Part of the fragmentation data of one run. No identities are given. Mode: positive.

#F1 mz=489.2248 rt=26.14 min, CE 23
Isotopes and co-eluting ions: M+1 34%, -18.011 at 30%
53.0490	5
191.1951	5
203.9867	5
279.0508	5
320.9933	6
393.4723	5
418.9969	8
449.7820	6
489.2249	100

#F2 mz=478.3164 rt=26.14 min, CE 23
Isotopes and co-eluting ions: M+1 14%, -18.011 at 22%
56.1920	86
62.2516	86
80.2494	88
89.3410	83
93.1339	79
113.0499	100
133.2206	95
195.2632	99
285.7152	94
295.0970	99

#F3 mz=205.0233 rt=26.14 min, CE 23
74.1066	7
88.9781	10
137.0959	9
205.0231	100

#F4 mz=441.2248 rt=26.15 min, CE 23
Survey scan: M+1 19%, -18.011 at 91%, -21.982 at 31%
51.6117	5
76.8988	4
86.3839	4
94.7054	4
111.6479	4
160.7108	4
317.2196	6
441.2245	100

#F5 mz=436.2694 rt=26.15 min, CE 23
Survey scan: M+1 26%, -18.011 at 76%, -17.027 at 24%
72.9138	61
112.0315	53
118.0281	58
228.9709	100
322.8673	60
364.1952	57
429.3118	63

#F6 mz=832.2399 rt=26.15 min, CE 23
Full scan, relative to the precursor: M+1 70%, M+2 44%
202.0894	15
221.0840	21
281.0515	13
299.0622	24
355.0699	100
359.0301	10
415.0372	15
429.0893	21
503.1075	10
624.1204	10

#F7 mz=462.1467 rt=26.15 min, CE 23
51.8939	81
196.9985	85
228.9661	100
335.3186	84
381.0826	90

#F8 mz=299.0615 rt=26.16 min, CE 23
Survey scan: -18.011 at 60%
56.0816	18
88.1076	20
113.1214	19
195.2191	21
202.0775	100
225.1277	39
281.0508	35

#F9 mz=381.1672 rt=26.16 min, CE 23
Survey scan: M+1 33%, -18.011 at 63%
85.0721	6
105.0456	6
202.0779	28
203.0844	7
212.9632	5
263.8697	6
308.9326	5
381.1672	100

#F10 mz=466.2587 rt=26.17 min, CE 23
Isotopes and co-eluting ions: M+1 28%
50.6208	17
55.8242	16
56.2891	16
59.3299	17
62.6913	16
64.9508	19
71.7357	17
111.6383	17
129.9300	18
202.0775	100

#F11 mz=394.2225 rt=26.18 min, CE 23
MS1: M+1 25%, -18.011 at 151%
50.5112	15
116.3541	14
129.3223	15
156.3573	16
174.6147	16
183.2796	16
201.4567	14
202.0777	100
203.0832	14
312.6479	14

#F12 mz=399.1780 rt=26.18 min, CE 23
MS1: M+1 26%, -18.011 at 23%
116.1341	2
183.0782	2
202.0777	12
228.9624	2
399.1778	100

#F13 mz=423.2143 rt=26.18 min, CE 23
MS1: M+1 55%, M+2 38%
131.1757	6
154.8682	7
202.0781	31
308.8450	5
423.2142	100

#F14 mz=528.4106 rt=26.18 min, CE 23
59.0597	16
71.0614	17
128.8476	19
202.0780	100
228.9663	37
297.0894	19
299.3179	17
381.0204	17

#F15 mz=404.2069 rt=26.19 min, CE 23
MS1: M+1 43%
81.0027	13
202.0781	100
204.2119	14
214.8175	14
228.9615	25
228.9741	19
287.3333	14
322.2398	13
346.1785	13
379.0276	15

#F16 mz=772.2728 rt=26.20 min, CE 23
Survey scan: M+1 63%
161.1303	20
202.0778	100
203.0857	21
206.0140	26
228.9606	56
249.8568	18
457.1242	19
480.1181	19
635.0841	19
635.9074	21

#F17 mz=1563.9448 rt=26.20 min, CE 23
175.8059	19
177.5912	22
196.3515	22
202.0777	100
203.0844	25
524.8586	23
526.5732	24
619.2736	23

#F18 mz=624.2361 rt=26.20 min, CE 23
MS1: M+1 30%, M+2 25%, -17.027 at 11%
98.0008	50
108.8865	44
166.8291	44
202.0896	100
467.9422	51
487.0272	57
540.8129	43
609.8873	44

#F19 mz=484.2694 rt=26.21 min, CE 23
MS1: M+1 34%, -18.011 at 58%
66.2321	37
69.3429	35
72.4823	33
74.1636	32
75.3794	36
160.1481	40
306.0042	42
484.2759	100

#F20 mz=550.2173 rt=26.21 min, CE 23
64.9812	85
111.9197	74
475.7295	85
535.0350	100

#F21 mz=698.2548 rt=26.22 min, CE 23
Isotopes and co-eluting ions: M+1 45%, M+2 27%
228.9672	100
295.1034	86
359.9261	43
360.0629	54
367.0435	46
453.0375	55
549.6085	68
624.1021	47
649.4183	46

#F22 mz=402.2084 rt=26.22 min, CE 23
89.9242	80
150.8438	81
181.8250	70
205.0234	100
266.9695	67
288.8062	64
304.1032	65
318.0527	81

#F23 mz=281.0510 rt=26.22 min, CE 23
56.0010	50
129.9223	54
160.9024	52
281.0500	100

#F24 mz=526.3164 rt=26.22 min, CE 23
59.0089	81
62.0945	80
124.0737	81
132.9813	80
397.0725	91
445.6852	100

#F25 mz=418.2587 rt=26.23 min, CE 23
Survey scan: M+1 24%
68.9449	87
88.9781	98
91.1204	80
228.9636	100
232.2868	99

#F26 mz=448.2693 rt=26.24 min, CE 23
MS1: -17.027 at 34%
88.9690	68
88.9779	70
209.2187	60
228.9616	100
307.2646	56
416.1797	56
438.1740	59

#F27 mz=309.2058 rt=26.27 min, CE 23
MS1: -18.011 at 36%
127.1674	60
133.9756	58
202.0895	100
290.6927	58

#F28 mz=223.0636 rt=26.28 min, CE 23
147.9728	15
220.0440	14
223.0637	100

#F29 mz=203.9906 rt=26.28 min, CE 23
142.0488	16
189.0815	15
203.9908	100

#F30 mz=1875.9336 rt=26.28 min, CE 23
157.5668	100
185.2643	63
190.8864	69
239.9296	71
312.8269	79
423.8952	61
490.6329	68
520.4099	60

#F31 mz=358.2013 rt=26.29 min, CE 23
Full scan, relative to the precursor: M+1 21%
133.9169	48
202.0896	100
222.0311	51
312.7362	55
329.2581	51
350.1523	52
358.2013	72

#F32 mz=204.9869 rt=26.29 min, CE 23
88.9780	19
138.0184	10
151.8883	10
204.9868	100

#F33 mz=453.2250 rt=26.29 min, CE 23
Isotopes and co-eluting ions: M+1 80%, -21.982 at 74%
198.1146	21
246.2416	18
378.1175	19
453.2255	100

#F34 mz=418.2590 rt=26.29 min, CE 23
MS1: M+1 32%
50.5682	85
59.2557	92
67.2384	86
76.9839	84
100.6967	83
159.4446	80
164.6842	86
195.3624	94
331.2229	100
350.2380	81

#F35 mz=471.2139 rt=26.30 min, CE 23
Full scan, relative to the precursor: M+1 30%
53.8966	10
65.0402	10
148.1320	9
255.2747	11
471.2138	100

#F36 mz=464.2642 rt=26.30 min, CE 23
66.9288	53
101.9864	52
228.9690	100
229.8317	47
264.9118	47
313.7854	56
445.4004	57

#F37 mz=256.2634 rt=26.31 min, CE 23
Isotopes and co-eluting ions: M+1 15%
256.2633	100

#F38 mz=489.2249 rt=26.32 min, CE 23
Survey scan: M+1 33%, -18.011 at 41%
65.0797	4
89.9231	4
96.1221	3
279.9352	3
489.2251	100

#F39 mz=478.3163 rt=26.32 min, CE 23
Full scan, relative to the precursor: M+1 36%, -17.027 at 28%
61.3842	88
66.4203	91
149.2078	100
183.1861	95
194.4386	93
240.2018	91
461.0154	100

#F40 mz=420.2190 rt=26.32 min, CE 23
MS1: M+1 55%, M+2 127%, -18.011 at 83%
59.8902	92
167.0469	99
349.0294	87
383.7217	100

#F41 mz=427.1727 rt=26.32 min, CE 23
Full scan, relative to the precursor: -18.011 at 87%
69.4431	11
71.5977	12
108.2062	11
153.5962	11
220.3826	12
271.9279	13
273.6624	12
304.5286	11
369.8302	12
427.1722	100

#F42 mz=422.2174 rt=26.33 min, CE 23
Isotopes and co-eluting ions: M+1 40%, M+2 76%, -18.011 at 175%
95.9081	80
145.9248	100
245.8523	77
374.4542	69
408.0633	74

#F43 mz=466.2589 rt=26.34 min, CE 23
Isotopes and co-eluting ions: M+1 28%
50.1065	91
51.7928	85
51.8401	91
55.7358	82
61.6078	93
62.8421	100
123.6343	94
164.5971	92
239.7958	91

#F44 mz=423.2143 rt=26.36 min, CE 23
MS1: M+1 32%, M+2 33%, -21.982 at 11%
163.1073	3
167.8756	3
178.1239	3
178.8416	3
266.8444	3
365.9476	3
415.1077	3
423.2140	100

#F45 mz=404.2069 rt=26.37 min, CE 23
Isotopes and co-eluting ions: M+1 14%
88.9785	60
168.8684	49
202.0896	100
209.2568	49

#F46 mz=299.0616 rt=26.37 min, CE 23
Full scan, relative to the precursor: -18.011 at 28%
80.9295	25
96.8725	23
118.0211	29
225.1274	100
299.0622	50

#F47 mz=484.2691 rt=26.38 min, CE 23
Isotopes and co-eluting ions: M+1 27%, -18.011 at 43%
100.9385	14
133.0858	20
152.8290	13
161.0056	12
228.9575	15
228.9700	17
424.0201	16
464.6911	14
467.3577	17
484.2740	100

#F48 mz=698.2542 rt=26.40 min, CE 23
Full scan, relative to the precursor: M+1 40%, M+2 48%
119.1390	63
238.8784	60
239.0954	91
295.1037	100
545.5322	68

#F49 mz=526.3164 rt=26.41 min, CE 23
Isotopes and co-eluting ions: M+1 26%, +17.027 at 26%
73.0041	84
109.0436	80
229.2248	89
283.3256	96
327.2029	99
361.1843	76
423.9248	97
519.7133	100

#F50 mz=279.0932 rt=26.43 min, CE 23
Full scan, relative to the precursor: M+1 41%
89.0574	8
202.0782	42
279.0935	100

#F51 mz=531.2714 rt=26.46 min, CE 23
75.9980	5
88.9784	5
95.9488	5
96.1124	5
148.9891	5
202.0783	20
203.0841	6
260.3095	6
478.5702	5
531.2715	100

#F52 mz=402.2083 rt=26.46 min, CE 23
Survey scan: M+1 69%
144.0151	18
183.1191	15
198.7759	18
202.0780	100
283.2631	17
303.0625	14
378.4209	16
397.1244	15

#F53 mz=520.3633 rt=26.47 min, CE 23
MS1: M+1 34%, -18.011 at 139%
68.9504	96
98.8810	85
160.1130	77
326.3709	79
350.3120	97
436.2341	100
446.3941	95

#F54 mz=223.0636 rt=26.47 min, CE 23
110.8889	8
207.0336	8
223.0636	100

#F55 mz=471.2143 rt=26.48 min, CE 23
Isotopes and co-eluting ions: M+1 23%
74.9705	4
110.0332	4
228.9716	5
237.7625	4
272.1792	5
325.7659	5
471.2139	100

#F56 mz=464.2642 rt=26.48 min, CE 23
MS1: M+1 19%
59.9874	82
180.0832	83
253.7385	95
272.0388	94
359.9514	92
406.9336	100

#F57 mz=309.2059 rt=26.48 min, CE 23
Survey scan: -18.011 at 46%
66.9090	72
72.0747	77
107.9782	80
114.9821	81
228.9715	97
252.9128	91
309.2050	100

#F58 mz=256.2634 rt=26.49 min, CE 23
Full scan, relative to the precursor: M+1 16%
256.2632	100

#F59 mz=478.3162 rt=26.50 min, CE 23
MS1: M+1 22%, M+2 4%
56.9939	63
64.0345	63
113.8430	69
119.0549	66
228.9695	100
305.7499	64

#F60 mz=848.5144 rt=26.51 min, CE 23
89.0599	61
107.9672	84
202.0894	100
204.1668	50
431.9136	64

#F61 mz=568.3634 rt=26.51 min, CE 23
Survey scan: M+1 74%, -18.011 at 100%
117.9014	80
192.1429	100
396.7621	90
400.3849	99
416.2446	89

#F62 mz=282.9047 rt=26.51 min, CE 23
67.0367	97
220.9583	100

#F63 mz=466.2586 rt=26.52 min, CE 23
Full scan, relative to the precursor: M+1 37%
60.9155	92
87.9559	100
217.0816	95
418.9618	94
444.9517	86

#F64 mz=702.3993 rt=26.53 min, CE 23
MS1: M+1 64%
91.8712	32
133.0859	100
152.0286	35
597.1863	33
649.0394	34

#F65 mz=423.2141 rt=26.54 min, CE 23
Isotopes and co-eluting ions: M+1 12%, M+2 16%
61.0398	1
89.0602	2
133.0862	1
191.8461	1
196.2304	1
210.0165	1
228.9690	1
234.9980	1
423.2138	100

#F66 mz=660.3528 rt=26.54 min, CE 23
71.0857	31
85.1013	29
89.0599	99
133.0861	100
177.1124	47
262.8899	35
273.2430	40
433.5309	30
503.3037	30
643.4615	54

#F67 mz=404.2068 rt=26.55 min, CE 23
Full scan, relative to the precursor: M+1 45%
50.0664	85
51.0738	75
74.8937	86
80.0671	92
82.9667	100

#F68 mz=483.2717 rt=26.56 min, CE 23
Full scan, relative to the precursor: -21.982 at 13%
71.0214	52
89.0599	61
100.9574	57
119.1343	60
133.0861	76
221.1022	54
327.2016	100
380.1110	57
383.7780	60
424.8370	58

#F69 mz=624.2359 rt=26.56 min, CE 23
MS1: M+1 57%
128.1262	68
153.0724	88
228.9615	100
281.3211	65
315.1401	73
403.3543	73
613.9828	88

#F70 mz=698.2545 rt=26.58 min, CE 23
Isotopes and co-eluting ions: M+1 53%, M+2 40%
80.9483	52
82.0774	42
123.0267	42
139.1848	55
151.8325	46
221.0846	65
239.0948	100
505.3842	54
508.1870	55

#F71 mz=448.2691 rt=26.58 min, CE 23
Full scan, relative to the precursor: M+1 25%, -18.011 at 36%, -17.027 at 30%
91.9148	82
129.0361	89
368.8649	89
373.7450	76
394.9232	75
430.1511	100

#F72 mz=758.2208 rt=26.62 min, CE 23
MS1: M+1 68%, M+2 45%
149.0452	17
221.0848	23
239.0952	21
281.0509	54
299.0615	100
355.0703	46
359.0280	46
415.0365	43
429.0892	73
503.1070	58

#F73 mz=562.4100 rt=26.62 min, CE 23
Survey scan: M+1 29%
260.0489	85
275.0543	100
299.8172	82
431.2254	89
469.0098	85

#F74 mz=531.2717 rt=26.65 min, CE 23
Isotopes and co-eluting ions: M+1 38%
92.0704	2
194.7824	3
295.1384	3
434.0194	3
489.4152	3
531.2719	100

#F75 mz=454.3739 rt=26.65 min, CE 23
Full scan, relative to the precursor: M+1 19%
101.1008	55
283.1749	62
434.5115	49
437.3479	100

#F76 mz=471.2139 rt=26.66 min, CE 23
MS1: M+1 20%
55.0667	2
100.9598	2
111.8679	2
129.9079	2
228.9638	3
326.7754	2
372.4440	2
471.2135	100

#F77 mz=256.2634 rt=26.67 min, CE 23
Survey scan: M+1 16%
256.2632	100

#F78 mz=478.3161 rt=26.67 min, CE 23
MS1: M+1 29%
52.0225	55
62.0789	57
78.0543	62
104.9236	49
212.8814	50
219.8326	50
228.9672	100

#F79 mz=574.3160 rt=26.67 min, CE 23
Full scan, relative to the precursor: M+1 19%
78.9885	55
107.9274	64
107.9898	74
228.9671	100
238.2675	59
248.3121	57

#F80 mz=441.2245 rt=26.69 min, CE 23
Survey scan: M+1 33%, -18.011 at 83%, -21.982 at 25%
62.0101	1
64.8897	1
75.0448	1
112.0799	1
119.0853	1
326.8384	1
404.6700	1
427.5011	1
441.2244	100

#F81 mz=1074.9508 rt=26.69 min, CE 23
118.4143	90
125.6721	85
300.6783	95
573.2151	100

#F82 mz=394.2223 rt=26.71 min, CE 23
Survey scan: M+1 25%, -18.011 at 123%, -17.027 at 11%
114.0272	100
268.2732	88
324.6888	89

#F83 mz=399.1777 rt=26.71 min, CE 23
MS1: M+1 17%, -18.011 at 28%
116.1071	2
199.0732	3
202.0783	6
203.0848	1
219.1434	1
299.1622	2
323.2958	1
380.3533	2
381.3551	2
399.1777	100

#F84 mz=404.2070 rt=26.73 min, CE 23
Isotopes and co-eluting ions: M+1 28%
127.1055	69
202.0896	100
205.9902	58
228.9605	82
266.3071	59
288.9225	55
352.3607	55

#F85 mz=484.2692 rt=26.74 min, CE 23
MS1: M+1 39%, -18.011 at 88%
89.0599	15
121.0696	7
130.1509	6
133.0865	10
232.9053	8
239.9395	7
373.0525	7
467.3562	14
467.5663	8
484.2739	100

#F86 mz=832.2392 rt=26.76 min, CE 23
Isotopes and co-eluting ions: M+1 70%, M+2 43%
194.0371	9
221.0849	15
228.9681	15
239.0956	16
281.0516	11
295.1022	10
299.0621	27
355.0697	100
359.0298	9
429.0894	12

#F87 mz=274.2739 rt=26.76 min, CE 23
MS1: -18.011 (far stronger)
197.9244	2
274.2740	100

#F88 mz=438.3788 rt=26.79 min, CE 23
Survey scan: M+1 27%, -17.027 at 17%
51.9320	57
89.0599	62
108.9295	63
192.8341	58
239.1489	100
257.2330	65
303.8079	55

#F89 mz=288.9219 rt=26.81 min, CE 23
50.0037	16
90.9767	18
126.9178	17
157.9739	16
210.8816	15
256.2632	100
257.2672	26
261.7976	15
271.2605	16

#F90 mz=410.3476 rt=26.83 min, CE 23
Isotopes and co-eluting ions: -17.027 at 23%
59.0782	71
86.0693	78
200.0414	77
287.8457	71
338.0630	78
369.1274	100

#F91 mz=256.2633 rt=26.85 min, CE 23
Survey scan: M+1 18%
256.2631	100

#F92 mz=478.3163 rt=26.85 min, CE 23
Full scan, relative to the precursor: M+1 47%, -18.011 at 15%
64.9775	50
70.9133	53
73.9044	65
202.0895	100
251.1432	67
317.0269	55

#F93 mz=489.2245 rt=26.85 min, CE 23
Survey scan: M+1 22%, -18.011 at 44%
71.0904	2
115.0316	2
123.0554	2
175.2081	1
256.9499	2
489.2252	100

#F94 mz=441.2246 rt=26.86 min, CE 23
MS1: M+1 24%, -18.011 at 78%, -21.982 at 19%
70.9040	1
114.1057	1
145.9830	1
357.1148	1
441.2245	100

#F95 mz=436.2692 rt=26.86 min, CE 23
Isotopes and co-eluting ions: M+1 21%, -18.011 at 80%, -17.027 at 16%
55.4285	82
69.3974	96
87.7570	90
89.1408	74
90.2447	76
125.7396	91
135.6944	80
153.1210	83
154.7725	100
231.1194	81

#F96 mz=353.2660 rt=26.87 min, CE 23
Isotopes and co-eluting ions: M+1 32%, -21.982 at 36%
62.9115	2
75.0423	2
89.0463	2
89.8701	2
228.9643	3
272.8293	3
302.8184	2
306.3065	2
312.8995	2
353.2663	100

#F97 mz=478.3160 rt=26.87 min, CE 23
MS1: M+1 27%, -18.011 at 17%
202.0895	100
258.0493	56
271.8135	52
279.9245	51
300.9980	53
424.6954	60
440.7696	63

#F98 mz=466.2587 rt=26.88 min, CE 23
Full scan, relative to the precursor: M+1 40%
52.9697	76
101.8666	85
107.9869	72
201.0680	86
228.9631	100
228.9770	72
301.3122	69

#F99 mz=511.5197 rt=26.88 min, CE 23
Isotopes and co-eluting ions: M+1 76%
83.8721	60
89.0600	100
133.0858	73
228.9647	94
256.8483	57
498.3470	61

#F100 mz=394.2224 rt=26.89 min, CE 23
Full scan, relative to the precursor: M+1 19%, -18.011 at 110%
55.0254	89
56.9729	90
67.0109	96
77.8809	100
139.1440	86
158.1054	89
244.1367	82
244.9096	96
334.4060	100
355.8985	92

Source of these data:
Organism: Homo sapiens
Instrument: Thermo Orbitrap Exploris 240
Preparation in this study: Cells washed with PBS, scraped in cold 50% methanol, lipids extracted twice with chloroform, dried, resuspended in methanol:chloroform:isopropanol 1:1:1; reverse-phase C18 UHPLC, Orbitrap Exploris 240, positive mode, full scan with dd-MS2.
Run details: material: cultured fibroblast cells; treatment: HCMV infection (TB40/E-GFP); strain: HFF-hTERT fibroblasts; time: 48 hours post infection
Data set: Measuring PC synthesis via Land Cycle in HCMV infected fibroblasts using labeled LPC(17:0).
